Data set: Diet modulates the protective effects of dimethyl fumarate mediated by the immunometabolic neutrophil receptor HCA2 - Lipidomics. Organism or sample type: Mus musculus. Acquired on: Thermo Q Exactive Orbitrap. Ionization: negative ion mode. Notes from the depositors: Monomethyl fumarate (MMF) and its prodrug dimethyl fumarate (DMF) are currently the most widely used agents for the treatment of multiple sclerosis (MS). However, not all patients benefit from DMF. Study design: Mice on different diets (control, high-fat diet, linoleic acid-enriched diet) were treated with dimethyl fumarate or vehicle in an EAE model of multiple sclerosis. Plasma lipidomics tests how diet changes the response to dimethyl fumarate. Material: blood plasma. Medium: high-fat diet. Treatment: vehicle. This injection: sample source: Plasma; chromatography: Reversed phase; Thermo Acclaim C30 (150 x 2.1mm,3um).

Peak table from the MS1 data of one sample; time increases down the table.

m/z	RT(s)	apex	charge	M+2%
701.525	401	1.3e5	1	-
829.534	401	7.3e4	1	-
897.521	401	4.4e4	1	-
940.534	401	3.9e4	1	-
821.518	401	3.1e4	-	-
618.478	402	6.6e5	1	9
520.378	402	5.9e4	1	-
758.499	402	4.4e4	1	-
965.509	402	3.6e4	1	-
756.462	402	3.6e4	-	-
700.913	402	3.3e4	-	-
846.530	403	1.2e5	1	-
686.466	403	5.7e4	-	-
1259.746	403	5.4e4	1	-
559.464	403	4.0e4	-	-
1110.674	403	3.5e4	1	-
1444.797	406	1.9e5	1	88
1305.754	406	1.5e5	1	43
550.425	406	8.6e4	1	-
610.446	406	7.6e4	1	-
1513.787	406	4.5e4	1	-
548.409	406	3.7e4	-	-
715.415	406	3.4e4	-	-
529.427	407	3.2e5	1	-
772.514	407	1.3e5	1	18
901.546	407	1.2e5	1	-
551.409	407	1.1e5	1	-
813.518	407	6.6e4	1	-
922.562	407	6.4e4	1	-
1321.693	407	5.4e4	1	-
1373.741	407	4.2e4	1	-
899.492	407	3.2e4	-	-
830.499	409	4.4e5	1	32
852.480	409	9.9e4	1	-
920.468	409	8.3e4	1	-
988.455	409	4.6e4	1	-
1056.443	409	4.1e4	-	-
575.470	409	4.0e4	-	-
665.428	409	3.7e4	-	-
1124.431	409	3.7e4	-	-
